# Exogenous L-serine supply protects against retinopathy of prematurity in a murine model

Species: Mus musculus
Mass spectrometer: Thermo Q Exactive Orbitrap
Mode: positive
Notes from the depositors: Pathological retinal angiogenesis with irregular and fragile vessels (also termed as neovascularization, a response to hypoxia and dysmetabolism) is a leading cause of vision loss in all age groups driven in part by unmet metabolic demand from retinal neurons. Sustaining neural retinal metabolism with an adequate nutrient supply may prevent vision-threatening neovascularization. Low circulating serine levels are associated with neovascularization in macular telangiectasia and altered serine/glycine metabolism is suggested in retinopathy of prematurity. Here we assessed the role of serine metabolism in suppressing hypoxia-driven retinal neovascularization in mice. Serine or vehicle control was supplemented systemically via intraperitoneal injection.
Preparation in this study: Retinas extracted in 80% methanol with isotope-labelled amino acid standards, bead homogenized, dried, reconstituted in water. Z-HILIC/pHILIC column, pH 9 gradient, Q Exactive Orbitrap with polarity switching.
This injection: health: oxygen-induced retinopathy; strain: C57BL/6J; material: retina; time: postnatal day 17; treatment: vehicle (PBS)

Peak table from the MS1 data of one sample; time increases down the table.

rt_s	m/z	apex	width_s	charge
333	119.9936	3.5e4	21	-
333	271.5894	2.9e4	28	-
333	202.1794	2.8e4	13	-
333	337.9119	2.3e4	22	-
334	234.1327	1.9e5	28	1
334	286.1022	3.6e4	22	-
334	199.0081	3.1e4	60	-
334	122.0092	2.9e4	20	-
334	261.9766	2.8e4	21	-
334	275.9462	2.7e4	22	-
336	170.1170	4.2e4	30	-
337	126.0660	1.6e5	5	-
337	136.0866	1.4e5	5	-
337	86.0605	1.3e5	31	-
337	95.0607	1.2e5	5	-
337	114.0662	1.2e5	5	-
337	167.0922	1.1e5	18	-
337	154.0970	1.1e5	5	-
337	128.0816	1.0e5	5	-
337	179.0921	7.9e4	5	-
337	109.0761	7.4e4	5	-
337	149.0818	7.1e4	5	-
337	193.1076	7.1e4	19	-
337	123.0664	7.1e4	5	-
337	100.0508	7.0e4	5	-
337	156.0762	6.8e4	5	-
337	104.1072	6.4e4	5	-
337	163.0973	6.3e4	6	-
337	102.0916	6.3e4	5	-
337	139.0974	6.3e4	6	-
337	231.9776	6.0e4	10	-
337	99.0668	5.8e4	8	-
337	118.0862	5.5e4	5	-
337	141.0767	4.8e4	8	-
337	129.0656	4.7e4	5	-
337	96.0559	4.5e4	6	-
337	165.0765	4.4e4	10	-
337	134.0710	4.2e4	5	-
337	138.1023	3.9e4	9	-
337	141.0654	3.9e4	5	-
